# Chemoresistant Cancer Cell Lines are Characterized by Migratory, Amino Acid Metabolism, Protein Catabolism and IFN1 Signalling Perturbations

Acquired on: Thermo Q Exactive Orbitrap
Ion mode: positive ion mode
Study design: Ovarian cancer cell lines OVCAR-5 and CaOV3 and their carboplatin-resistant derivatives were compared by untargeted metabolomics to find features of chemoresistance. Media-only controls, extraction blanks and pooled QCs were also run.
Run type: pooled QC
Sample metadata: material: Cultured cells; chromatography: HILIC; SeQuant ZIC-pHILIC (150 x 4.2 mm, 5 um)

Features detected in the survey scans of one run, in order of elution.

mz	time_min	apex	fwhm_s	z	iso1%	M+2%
294.8730	15.23	1.5e6	15	-	-	-
506.7714	15.23	1.4e6	16	-	-	-
630.0700	15.23	1.2e6	14	-	-	-
392.8507	15.23	1.1e6	16	-	-	-
199.1282	15.23	8.9e5	10	-	-	-
362.7848	15.25	3.8e6	19	-	-	-
227.1140	15.25	2.6e6	14	-	-	-
402.7777	15.25	1.6e6	15	-	-	-
674.0336	15.25	1.6e6	13	-	-	-
332.8947	15.25	1.5e6	15	-	-	-
484.7416	15.25	1.4e6	16	-	-	-
528.7530	15.25	8.9e5	12	-	-	-
414.8326	15.25	8.8e5	15	-	-	-
128.9433	15.25	8.5e5	11	-	-	-
130.9578	15.25	8.1e5	18	-	-	-
360.7878	15.26	3.1e6	16	-	-	-
340.8029	15.26	2.5e6	19	-	-	-
450.8097	15.26	2.1e6	15	-	-	-
448.8124	15.26	2.0e6	13	-	-	-
422.7413	15.26	2.0e6	18	-	-	-
228.9016	15.26	1.9e6	17	-	-	-
532.7949	15.26	1.6e6	13	-	-	-
412.8349	15.26	1.3e6	15	-	-	-
676.7320	15.26	9.7e5	14	-	-	-
248.8648	15.26	8.6e5	21	-	-	-
596.6163	15.26	8.3e5	15	-	-	-
284.8632	15.28	5.3e6	15	-	-	-
292.8763	15.28	4.4e6	14	-	-	-
270.8945	15.28	3.8e6	16	-	-	-
188.9093	15.28	2.8e6	23	-	-	-
364.7820	15.28	2.0e6	19	-	-	-
330.8500	15.28	1.9e6	16	-	-	-
366.8264	15.28	1.9e6	18	-	-	-
390.8532	15.28	1.9e6	15	-	-	-
344.8184	15.28	1.9e6	16	-	-	-
364.8296	15.28	1.8e6	19	-	-	-
386.8116	15.28	1.8e6	18	-	-	-
592.7496	15.28	1.7e6	14	-	-	-
129.9571	15.28	1.6e6	18	-	-	-
248.9125	15.28	1.5e6	18	-	-	-
426.7826	15.28	1.4e6	17	-	-	-
650.7089	15.28	1.3e6	15	-	-	-
308.8680	15.28	1.2e6	23	-	-	-
626.6822	15.28	1.2e6	15	-	-	-
500.8596	15.28	1.2e6	15	-	-	-
400.7806	15.28	1.2e6	14	-	-	-
212.9360	15.28	1.2e6	17	-	-	-
274.9103	15.28	1.1e6	14	-	-	-
470.7936	15.28	1.1e6	13	-	-	-
272.8912	15.28	1.1e6	15	-	-	-
616.7760	15.28	1.1e6	13	-	-	-
768.6186	15.28	1.0e6	15	-	-	-
708.6676	15.28	1.0e6	14	-	-	-
530.7503	15.28	9.9e5	15	-	-	-
510.7661	15.28	9.8e5	15	-	-	-
536.6623	15.28	9.7e5	16	-	-	-
404.7745	15.28	9.7e5	15	-	-	-
652.7058	15.28	9.0e5	15	-	-	-
588.7079	15.28	8.9e5	13	-	-	-
798.5589	15.28	8.3e5	15	-	-	-
876.6304	15.28	8.2e5	12	-	-	-
731.9919	15.28	8.1e5	11	-	-	-
826.5798	15.28	8.1e5	15	-	-	-
128.9623	15.28	7.9e5	11	-	-	-
420.7436	15.29	3.5e6	17	-	-	-
286.8602	15.29	3.4e6	18	-	-	-
328.8529	15.29	3.2e6	16	-	-	-
234.9178	15.29	3.1e6	15	-	-	-
424.7852	15.29	2.6e6	19	-	-	-
482.7442	15.29	2.1e6	17	-	-	-
422.7878	15.29	2.0e6	19	-	-	-
566.7270	15.29	2.0e6	14	-	-	-
418.7465	15.29	2.0e6	17	-	-	-
342.8218	15.29	2.0e6	17	-	-	-
478.7027	15.29	1.9e6	17	-	-	-
388.8089	15.29	1.9e6	15	-	-	-
508.7695	15.29	1.8e6	19	-	-	-
408.7933	15.29	1.7e6	15	-	-	-
624.6847	15.29	1.6e6	15	-	-	-
410.7901	15.29	1.6e6	15	-	-	-
444.7701	15.29	1.4e6	15	-	-	-
342.8001	15.29	1.3e6	16	-	-	-
504.7264	15.29	1.3e6	14	-	-	-
564.7290	15.29	1.1e6	14	-	-	-
472.7908	15.29	1.1e6	16	-	-	-
390.8276	15.29	1.1e6	10	-	-	-
468.7493	15.29	1.1e6	15	-	-	-
618.7732	15.29	9.6e5	15	-	-	-
460.7397	15.29	9.3e5	13	-	-	-
558.8180	15.29	8.4e5	13	-	-	-
438.8590	15.29	8.1e5	11	-	-	-
506.7234	15.29	7.9e5	17	-	-	-
350.8348	15.31	2.9e6	15	-	-	-
306.8233	15.31	2.4e6	18	-	-	-
474.8361	15.31	2.1e6	13	-	-	-
306.8711	15.31	2.0e6	20	-	-	-
296.9183	15.31	1.4e6	12	-	-	-
249.0540	15.31	1.2e6	13	-	-	-
590.7525	15.31	1.2e6	15	-	-	-
568.7244	15.31	1.2e6	17	-	-	-
332.8686	15.31	1.1e6	12	-	-	-
274.9361	15.31	1.0e6	16	-	-	-
102.1279	15.31	9.6e5	8	-	-	-
710.6640	15.31	9.4e5	15	-	-	-
496.8182	15.31	9.1e5	7	-	-	-
622.6876	15.31	8.6e5	15	-	-	-
352.8318	15.33	2.0e6	15	-	-	-
352.2533	15.33	1.8e6	19	-	-	-
446.7676	15.33	1.5e6	17	-	-	-
298.0968	15.33	1.4e6	8	-	-	-
658.6165	15.33	1.1e6	15	-	-	-
800.5560	15.33	8.7e5	16	-	-	-
502.7293	15.33	8.3e5	15	-	-	-
424.7383	15.33	8.1e5	14	-	-	-
118.1228	15.34	5.2e6	6	-	-	-
134.0449	15.34	4.0e6	8	-	-	-
113.1075	15.34	2.0e6	9	-	-	-
216.0633	15.34	2.0e6	11	-	-	-
476.8331	15.34	1.4e6	16	-	-	-
538.7054	15.34	1.1e6	15	-	-	-
170.1540	15.34	1.0e6	6	-	-	-
602.6554	15.34	9.9e5	15	-	-	-
684.6407	15.34	9.8e5	15	-	-	-
682.6436	15.34	9.3e5	15	-	-	-
128.9437	15.34	9.0e5	7	-	-	-
178.0088	15.36	4.0e6	8	-	-	-
257.9491	15.36	3.0e6	10	-	-	-
199.9907	15.36	2.7e6	8	-	-	-
540.7028	15.36	1.8e6	17	-	-	-
480.6995	15.36	1.5e6	17	-	-	-
315.9078	15.36	1.4e6	10	-	-	-
480.7472	15.36	1.3e6	20	-	-	-
224.8858	15.36	1.2e6	31	-	-	-
433.8221	15.36	1.2e6	9	-	-	-
259.9462	15.36	1.1e6	8	-	-	-
476.7058	15.36	1.0e6	18	-	-	-
538.6595	15.36	9.6e5	15	-	-	-
734.6915	15.36	8.9e5	15	-	-	-
163.0979	15.37	3.2e6	6	-	-	-
319.2724	15.37	2.8e6	6	2	39	-
235.9674	15.37	2.0e6	9	-	-	-
238.0451	15.37	1.8e6	10	-	-	-
292.2489	15.37	1.6e6	5	-	-	-
260.0271	15.37	1.2e6	11	-	-	-
234.9831	15.37	1.2e6	8	-	-	-
373.8665	15.37	1.2e6	7	-	-	-
317.9049	15.37	1.0e6	7	-	-	-
375.8632	15.37	9.2e5	9	-	-	-
806.4672	15.37	8.3e5	18	-	-	-
155.0428	15.39	2.6e6	10	-	-	-
90.0915	15.39	2.5e6	5	-	-	-
431.8252	15.39	8.5e5	7	-	-	-
550.6086	15.40	3.4e6	18	-	-	-
177.0247	15.40	3.2e6	10	-	-	-
152.0707	15.40	2.7e6	5	-	-	-
114.0915	15.40	2.4e6	5	-	-	-
105.1042	15.40	1.5e6	4	-	-	-
610.5630	15.40	1.4e6	22	-	-	-
840.4001	15.40	8.4e5	18	-	-	-
296.2318	15.40	8.3e5	5	-	-	-
780.4445	15.42	2.8e6	15	-	-	-
784.4380	15.42	2.5e6	15	-	-	-
958.3132	15.42	1.0e6	17	-	-	-
776.5260	15.43	2.1e6	17	-	-	-
763.5800	15.43	2.0e6	12	-	-	-
320.7705	15.43	1.1e6	15	-	-	-
758.6248	15.45	2.2e6	10	-	-	-
771.5694	15.45	2.1e6	11	-	-	-
751.7466	15.45	1.4e6	9	-	-	-
739.8408	15.45	1.2e6	7	-	-	-
164.1283	15.45	8.3e5	5	-	-	-
762.6198	15.46	5.0e6	9	-	-	-
752.7091	15.46	3.8e6	9	-	-	-
142.9007	15.46	3.5e6	19	-	-	-
121.9746	15.46	3.4e6	26	-	-	-
747.7547	15.46	3.2e6	8	-	-	-
260.8148	15.46	2.7e6	17	-	-	-
766.6155	15.46	2.5e6	14	-	-	-
742.7993	15.46	2.3e6	7	-	-	-
106.0864	15.46	2.2e6	15	-	-	-
753.6695	15.46	2.1e6	9	-	-	-
740.8012	15.46	2.0e6	8	-	-	-
179.9332	15.46	1.9e6	16	-	-	-
756.7015	15.46	1.9e6	8	-	-	-
748.7145	15.46	1.6e6	9	-	-	-
181.9302	15.46	1.5e6	16	-	-	-
743.7598	15.46	1.5e6	8	-	-	-
737.8433	15.46	1.4e6	7	-	-	-
191.9098	15.46	1.3e6	14	-	-	-
746.7920	15.46	1.0e6	8	-	-	-
767.5752	15.48	5.2e6	11	-	-	-
757.6644	15.48	4.4e6	10	-	-	-
760.6227	15.48	4.3e6	11	-	-	-
755.6672	15.48	3.9e6	9	-	-	-
759.6620	15.48	3.8e6	9	-	-	-
750.7116	15.48	3.6e6	9	-	-	-
754.7065	15.48	3.0e6	9	-	-	-
745.7574	15.48	2.4e6	9	-	-	-
749.7511	15.48	2.4e6	9	-	-	-
744.7963	15.48	1.6e6	7	-	-	-
123.9716	15.48	1.3e6	27	-	-	-
193.9070	15.48	1.2e6	15	-	-	-
738.8042	15.48	9.6e5	6	-	-	-
763.6542	15.48	8.6e5	9	-	-	-
773.5650	15.48	8.3e5	12	-	-	-
765.5784	15.49	3.9e6	13	-	-	-
769.5725	15.49	3.7e6	11	-	-	-
761.6575	15.49	2.2e6	10	-	-	-
768.5359	15.49	1.9e6	14	-	-	-
202.8564	15.49	1.2e6	21	-	-	-
735.8464	15.49	1.1e6	8	-	-	-
764.6173	15.51	4.1e6	10	-	-	-
770.5344	15.51	3.4e6	13	-	-	-
486.6586	15.51	2.9e6	26	-	-	-
494.6468	15.51	2.3e6	16	-	-	-
772.5315	15.52	4.8e6	13	-	-	-
774.5291	15.52	3.7e6	15	-	-	-
777.4862	15.52	3.4e6	15	-	-	-
775.4892	15.52	3.0e6	15	-	-	-
608.5669	15.52	2.5e6	20	-	-	-
436.6879	15.52	2.2e6	20	-	-	-
781.4807	15.52	1.7e6	14	-	-	-
773.4908	15.52	1.6e6	13	-	-	-
786.4355	15.52	1.5e6	15	-	-	-
548.6115	15.54	4.7e6	26	-	-	-
546.6145	15.54	3.4e6	25	-	-	-
782.4410	15.54	3.3e6	15	-	-	-
779.4833	15.54	2.9e6	15	-	-	-
378.7289	15.54	1.4e6	15	-	-	-
778.4462	15.54	1.3e6	15	-	-	-
778.5223	15.54	1.0e6	19	-	-	-
900.3541	15.54	1.0e6	13	-	-	-
666.5248	15.54	9.9e5	17	-	-	-
960.3104	15.54	9.9e5	6	-	-	-
842.3963	15.54	9.2e5	16	-	-	-
496.6437	15.54	8.7e5	13	-	-	-
492.6497	15.55	5.4e6	20	-	-	-
606.5694	15.55	2.8e6	26	-	-	-
552.6057	15.55	1.9e6	19	-	-	-
604.5728	15.55	1.9e6	26	-	-	-
544.6174	15.55	1.3e6	21	-	-	-
956.3162	15.55	9.3e5	15	-	-	-
948.4036	15.55	9.1e5	15	-	-	-
898.3577	15.55	8.1e5	15	-	-	-
412.7304	15.57	3.1e6	9	-	-	-
516.6751	15.57	1.7e6	29	-	-	-
132.0768	15.57	1.7e6	61	-	-	-
135.0030	15.57	1.6e6	24	-	-	-
396.7647	15.57	1.6e6	9	-	-	-
470.6892	15.57	1.5e6	9	-	-	-
598.6604	15.57	1.4e6	7	-	-	-
664.5275	15.57	1.1e6	16	-	-	-
630.5964	15.57	1.0e6	8	-	-	-
191.0293	15.57	9.7e5	18	-	-	-
690.5506	15.57	8.8e5	9	-	-	-
692.5480	15.57	8.2e5	6	-	-	-
354.7717	15.58	4.6e6	8	-	-	-
356.7689	15.58	2.5e6	10	-	-	-
414.7274	15.58	2.4e6	9	-	-	-
352.7747	15.58	2.3e6	10	-	-	-
456.7204	15.58	2.3e6	8	-	-	-
478.7029	15.58	2.1e6	8	-	-	-
458.7158	15.58	2.0e6	7	-	-	-
285.9030	15.58	1.9e6	7	-	-	-
400.7585	15.58	1.8e6	7	-	-	-
514.6794	15.58	1.8e6	8	-	-	-
410.7333	15.58	1.7e6	11	-	-	-
600.6578	15.58	1.6e6	7	-	-	-
632.5932	15.58	1.6e6	6	-	-	-
472.6865	15.58	1.4e6	8	-	-	-
574.6336	15.58	1.4e6	9	-	-	-
716.5749	15.58	1.3e6	5	-	-	-
572.6378	15.58	1.3e6	7	-	-	-
345.8585	15.58	1.3e6	6	-	-	-
536.6622	15.58	1.2e6	6	-	-	-
454.7238	15.58	1.2e6	8	-	-	-
512.6829	15.58	1.1e6	6	-	-	-
530.6452	15.58	1.1e6	7	-	-	-
538.6585	15.58	1.0e6	5	-	-	-
742.5996	15.58	9.6e5	5	-	-	-
576.6307	15.58	9.5e5	7	-	-	-
476.7067	15.58	9.4e5	7	-	-	-
518.6720	15.58	9.3e5	12	-	-	-
656.6195	15.58	9.2e5	7	-	-	-
358.7659	15.58	9.2e5	8	-	-	-
300.8074	15.58	8.8e5	9	-	-	-
740.6020	15.58	8.7e5	5	-	-	-
798.5594	15.58	8.5e5	5	-	-	-
802.5518	15.58	8.5e5	5	-	-	-
424.7388	15.58	8.5e5	5	-	-	-
528.6484	15.58	8.1e5	8	-	-	-
362.7849	15.60	4.4e6	7	-	-	-
420.7435	15.60	4.1e6	6	-	-	-
240.8517	15.60	4.0e6	10	-	-	-
298.8103	15.60	3.5e6	10	-	-	-
424.7852	15.60	3.5e6	6	-	-	-
398.7616	15.60	3.0e6	9	-	-	-
364.8298	15.60	2.9e6	6	-	-	-
422.7414	15.60	2.4e6	6	-	-	-
482.7444	15.60	2.3e6	7	-	-	-
418.7465	15.60	2.2e6	7	-	-	-
338.8059	15.60	2.2e6	10	-	-	-
540.7028	15.60	2.1e6	9	-	-	-
282.8444	15.60	1.9e6	9	-	-	-
280.8475	15.60	1.9e6	10	-	-	-
222.8889	15.60	1.9e6	11	-	-	-
542.7002	15.60	1.8e6	6	-	-	-
182.8932	15.60	1.8e6	10	-	-	-
480.6998	15.60	1.6e6	7	-	-	-
504.7266	15.60	1.5e6	6	-	-	-
480.7470	15.60	1.5e6	7	-	-	-
484.7414	15.60	1.3e6	8	-	-	-
564.7291	15.60	1.3e6	5	-	-	-
164.9303	15.60	1.3e6	12	-	-	-
416.7245	15.60	1.2e6	10	-	-	-
768.6143	15.60	1.2e6	16	-	-	-
343.8620	15.60	1.1e6	7	-	-	-
634.5898	15.60	1.1e6	8	-	-	-
460.7397	15.60	1.1e6	5	-	-	-
403.8172	15.60	1.1e6	6	-	-	-
824.5827	15.60	1.0e6	5	-	-	-
684.6415	15.60	8.9e5	5	-	-	-
800.5564	15.60	8.9e5	5	-	-	-
826.5808	15.60	8.6e5	5	-	-	-
714.5770	15.60	8.6e5	5	-	-	-
620.6425	15.60	8.0e5	5	-	-	-
360.7879	15.61	3.4e6	7	-	-	-
306.8234	15.61	3.2e6	6	-	-	-
508.7697	15.61	2.4e6	6	-	-	-
422.7878	15.61	2.3e6	7	-	-	-
366.8263	15.61	2.3e6	6	-	-	-
227.9448	15.61	2.2e6	8	-	-	-
446.7676	15.61	2.1e6	6	-	-	-
592.7498	15.61	2.1e6	6	-	-	-
364.7820	15.61	2.1e6	8	-	-	-
650.7088	15.61	1.9e6	5	-	-	-
444.7705	15.61	1.9e6	5	-	-	-
624.6846	15.61	1.9e6	6	-	-	-
566.7274	15.61	1.9e6	7	-	-	-
506.7721	15.61	1.8e6	6	-	-	-
426.7826	15.61	1.4e6	7	-	-	-
568.7247	15.61	1.4e6	5	-	-	-
852.6037	15.61	1.3e6	5	-	-	-
626.6837	15.61	1.3e6	5	-	-	-
528.7531	15.61	1.3e6	5	-	-	-
400.7813	15.61	1.3e6	6	-	-	-
652.7054	15.61	1.2e6	5	-	-	-
648.7118	15.61	1.2e6	5	-	-	-
122.0813	15.61	1.2e6	6	-	-	-
876.6320	15.61	1.2e6	4	-	-	-
452.8074	15.61	1.1e6	5	-	-	-
287.9002	15.61	1.1e6	7	-	-	-
510.7661	15.61	1.1e6	6	-	-	-
792.6491	15.61	1.1e6	5	-	-	-
404.7746	15.61	1.1e6	6	-	-	-
878.6284	15.61	1.1e6	5	-	-	-
736.6889	15.61	1.0e6	5	-	-	-
710.6649	15.61	9.8e5	5	-	-	-
708.6679	15.61	9.6e5	5	-	-	-
850.6056	15.61	9.3e5	5	-	-	-
646.6665	15.61	9.0e5	4	-	-	-
532.7486	15.61	8.5e5	5	-	-	-
588.7079	15.61	8.3e5	5	-	-	-
368.8238	15.61	8.2e5	7	-	-	-
682.6429	15.61	7.9e5	6	-	-	-
122.9376	15.63	3.8e6	12	-	-	-
410.7906	15.63	3.4e6	5	-	-	-
408.7933	15.63	3.3e6	5	-	-	-
448.8127	15.63	3.2e6	6	-	-	-
388.8086	15.63	3.1e6	6	-	-	-
386.8116	15.63	3.1e6	6	-	-	-
534.7920	15.63	3.1e6	5	-	-	-
342.8220	15.63	3.0e6	6	-	-	-
450.8099	15.63	3.0e6	6	-	-	-
344.8186	15.63	2.7e6	6	-	-	-
306.8710	15.63	2.6e6	7	-	-	-
470.7943	15.63	2.4e6	5	-	-	-
532.7951	15.63	2.3e6	6	-	-	-
472.7911	15.63	2.1e6	5	-	-	-
206.0555	15.63	2.0e6	23	-	-	-
146.1653	15.63	1.8e6	104	-	-	-
399.1447	15.63	1.8e6	5	-	-	-
590.7531	15.63	1.8e6	5	-	-	-
676.7319	15.63	1.7e6	5	-	-	-
468.7492	15.63	1.7e6	5	-	-	-
402.7778	15.63	1.7e6	6	-	-	-
674.7351	15.63	1.7e6	5	-	-	-
614.7326	15.63	1.6e6	5	-	-	-
530.7498	15.63	1.4e6	5	-	-	-
902.6549	15.63	1.4e6	5	-	-	-
594.7475	15.63	1.3e6	5	-	-	-
412.7886	15.63	1.3e6	5	-	-	-
288.8574	15.63	1.3e6	7	-	-	-
734.6921	15.63	1.2e6	5	-	-	-
818.6733	15.63	1.2e6	5	-	-	-
450.7829	15.63	1.2e6	5	-	-	-
536.7895	15.63	1.1e6	5	-	-	-
466.7524	15.63	1.0e6	5	-	-	-
758.7200	15.63	1.0e6	4	-	-	-
526.7081	15.63	1.0e6	5	-	-	-
